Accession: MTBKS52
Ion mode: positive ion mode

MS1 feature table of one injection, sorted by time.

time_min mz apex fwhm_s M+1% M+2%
17.75 559.505 3.9e1 5 - -
17.75 744.739 2.7e1 5 - -
17.75 557.474 2.5e1 6 - -
17.75 1168.743 1.2e1 5 - -
17.76 579.559 6.7e1 2 - -
17.76 688.673 6.1e1 9 - -
17.76 603.566 5.5e1 4 - -
17.76 589.539 5.4e1 4 - -
17.76 547.486 4.6e1 4 - -
17.76 573.506 3.6e1 3 - -
17.76 406.337 3.2e1 5 - -
17.76 705.725 2.9e1 5 - -
17.76 470.472 2.2e1 5 - -
17.76 756.741 2.1e1 4 - -
17.76 598.823 1.6e1 4 - -
17.77 661.640 5.6e1 3 - -
17.77 577.546 5.4e1 3 - -
17.77 532.488 5.0e1 3 - -
17.77 657.605 4.6e1 6 - -
17.77 506.467 4.0e1 11 - -
17.77 558.491 4.0e1 4 - -
17.77 511.503 3.4e1 5 - -
17.77 514.534 2.8e1 3 - -
17.77 543.569 1.5e1 3 - -
17.78 658.623 6.5e1 8 - -
17.78 619.585 6.1e1 4 - -
17.78 647.623 5.6e1 4 - -
17.78 534.490 5.1e1 3 - -
17.78 617.586 4.9e1 4 - -
17.78 406.330 3.3e1 6 - -
17.78 585.501 3.1e1 3 - -
17.78 530.470 3.0e1 5 - -
17.78 567.899 2.2e1 3 - -
17.78 574.536 6.4e1 4 - -
17.78 551.528 5.8e1 13 - -
17.78 802.787 5.3e1 3 - -
17.78 523.497 5.2e1 9 - -
17.78 687.662 3.1e1 4 - -
17.78 1074.744 2.8e1 3 - -
17.78 338.340 1.8e1 5 - -
17.79 520.480 5.1e1 8 - -
17.79 480.458 2.5e1 5 - -
17.79 503.432 1.8e1 4 - -
17.82 109.966 5.9e1 3 - -
17.82 283.901 5.8e1 2 - -
17.82 566.725 2.8e1 3 - -
17.83 183.971 6.0e1 6 - -
17.83 165.985 5.9e1 6 - -
17.83 187.961 2.6e1 5 - -
17.84 408.786 6.7e1 4 - -
17.84 121.957 2.3e1 3 - -
17.86 112.963 5.8e1 5 - -
17.87 328.893 3.5e1 4 - -
17.87 124.960 2.6e1 6 - -
17.88 293.861 5.7e1 5 - -
17.88 254.911 5.0e1 3 - -
17.88 425.775 3.0e1 5 - -
17.88 139.925 2.2e1 4 - -
17.89 213.890 5.5e1 6 - -
17.89 145.931 4.4e1 18 - -
17.89 253.838 3.2e1 3 - -
17.89 289.876 2.3e1 4 - -
17.89 437.784 2.0e1 4 - -
17.89 452.784 1.6e1 4 - -
17.89 506.727 1.1e1 6 - -
17.90 171.994 6.5e1 5 - -
17.90 358.810 4.6e1 4 - -
17.90 153.986 2.5e1 4 - -
17.90 176.969 2.4e1 6 - -
17.90 508.730 1.3e1 5 - -
17.90 166.992 1.3e1 5 - -
17.91 421.804 3.4e1 3 - -
17.91 105.961 1.3e1 5 - -
17.92 263.868 3.7e1 4 - -
17.92 124.957 1.9e1 6 - -
17.93 156.970 5.5e1 5 - -
17.93 109.019 3.5e1 6 - -
17.93 151.948 3.1e1 4 - -
17.93 136.458 2.4e1 13 - -
17.94 256.876 3.3e1 6 - -
17.94 108.964 1.4e1 16 - -
17.94 288.883 1.4e1 4 - -
17.94 146.977 3.8e1 5 - -
17.94 260.877 3.3e1 4 - -
17.94 572.686 2.0e1 3 - -
17.94 117.960 1.4e1 6 - -
17.95 455.769 3.9e1 2 - -
17.95 683.587 1.7e1 3 - -
17.96 310.848 6.5e1 3 - -
17.96 117.938 3.3e1 9 - -
17.97 144.985 5.2e1 9 - -
17.97 133.972 3.3e1 3 - -
17.97 307.855 2.5e1 5 - -
17.97 502.752 2.0e1 3 - -
17.97 540.718 1.7e1 5 - -
17.97 194.919 1.6e1 5 - -
17.98 112.960 6.2e1 13 - -
17.98 236.946 3.8e1 14 - -
17.98 180.987 1.9e1 4 - -
17.98 134.472 1.8e1 6 - -
17.98 579.649 1.2e1 4 - -
17.99 185.960 6.0e1 8 - -
17.99 165.450 5.3e1 4 - -
17.99 223.914 3.7e1 6 - -
17.99 350.868 2.9e1 7 - -
17.99 125.471 2.8e1 5 - -
17.99 607.650 2.3e1 4 - -
17.99 191.934 2.3e1 6 - -
17.99 173.956 2.1e1 7 - -
17.99 225.894 2.0e1 6 - -
17.99 132.971 1.2e1 4 - -
17.99 293.848 6.7e1 12 - -
17.99 210.925 5.1e1 8 - -
17.99 146.981 3.3e1 11 - -
17.99 156.966 3.0e1 5 - -
17.99 261.904 2.1e1 4 - -
17.99 117.932 1.8e1 5 - -
17.99 505.732 1.4e1 7 - -
18.00 415.757 3.7e1 5 - -
18.00 277.865 1.3e1 5 - -
18.00 556.683 1.2e1 4 - -
18.00 129.956 1.1e1 3 - -
18.01 303.887 5.0e1 7 - -
18.01 363.795 3.0e1 4 - -
18.01 336.876 2.9e1 6 - -
18.02 410.773 4.0e1 6 - -
18.02 223.910 3.4e1 10 - -
18.02 486.758 2.6e1 5 - -
18.02 311.857 1.6e1 5 - -
18.02 104.958 1.0e1 4 - -
18.03 165.447 5.2e1 11 23 -
18.03 607.667 2.2e1 5 - -
18.03 134.475 2.0e1 6 - -
18.03 351.867 1.6e1 5 - -
18.03 180.992 1.5e1 5 - -
18.03 187.960 1.5e1 4 - -
18.04 115.969 5.4e1 25 - -
18.04 174.456 2.1e1 5 - -
18.04 244.866 1.8e1 4 - -
18.04 294.849 1.6e1 2 - -
18.05 414.749 5.6e1 8 - -
18.05 607.634 2.3e1 5 - -
18.05 145.976 2.0e1 5 - -
18.05 169.977 3.6e1 5 - -
18.05 131.968 2.6e1 7 - -
18.05 256.889 2.4e1 6 - -
18.05 420.780 1.3e1 3 - -
18.06 408.789 3.7e1 7 - -
18.06 276.897 2.1e1 5 - -
18.07 184.978 2.7e1 5 - -
18.07 185.920 2.2e1 8 - -
18.07 144.935 1.6e1 7 - -
18.08 185.964 4.4e1 5 - -
18.08 131.971 2.2e1 5 - -
18.08 306.858 2.1e1 5 - -
18.09 143.958 4.5e1 7 - -
18.09 410.777 3.5e1 5 - -
18.09 117.937 2.3e1 2 - -
18.09 562.655 1.7e1 6 - -
18.09 203.401 1.0e1 6 - -
18.09 376.786 1.0e1 4 - -
18.10 131.930 1.9e1 10 - -
18.10 509.736 1.3e1 5 - -
18.10 603.694 1.2e1 4 - -
18.10 185.916 2.1e1 4 - -
18.11 124.957 1.1e1 10 - -
18.12 385.824 2.9e1 6 - -
18.12 275.891 2.6e1 3 - -
18.12 125.470 1.5e1 6 - -
18.13 241.888 2.7e1 7 - -
18.13 386.826 2.6e1 5 - -
18.13 311.846 1.5e1 5 - -
18.13 134.476 1.4e1 9 - -
18.13 140.996 1.2e1 5 - -
18.14 210.926 2.5e1 8 - -
18.14 415.758 2.5e1 4 - -
18.14 176.976 1.3e1 7 - -
18.14 100.014 1.0e1 3 - -
18.15 174.448 1.3e1 4 - -
18.15 369.765 1.3e1 4 - -
18.15 632.631 1.1e1 4 - -
18.16 244.870 1.5e1 5 - -
18.16 115.965 3.6e1 3 - -
18.16 256.894 2.1e1 8 - -
18.17 171.995 2.3e1 3 - -
18.17 144.939 1.4e1 6 - -
18.17 299.862 1.4e1 7 - -
18.17 453.784 1.3e1 4 - -
18.18 334.865 3.1e1 9 - -
18.18 153.944 1.8e1 5 - -
18.18 140.991 1.2e1 5 - -
18.19 117.939 3.8e1 6 - -
18.21 414.742 3.7e1 3 - -
18.21 143.960 3.3e1 11 - -
18.21 439.765 1.1e1 5 - -
18.21 112.962 3.9e1 4 - -
18.21 363.783 2.6e1 4 - -
18.21 275.885 2.6e1 8 - -
18.21 131.971 1.8e1 3 - -
18.21 118.947 1.7e1 7 - -
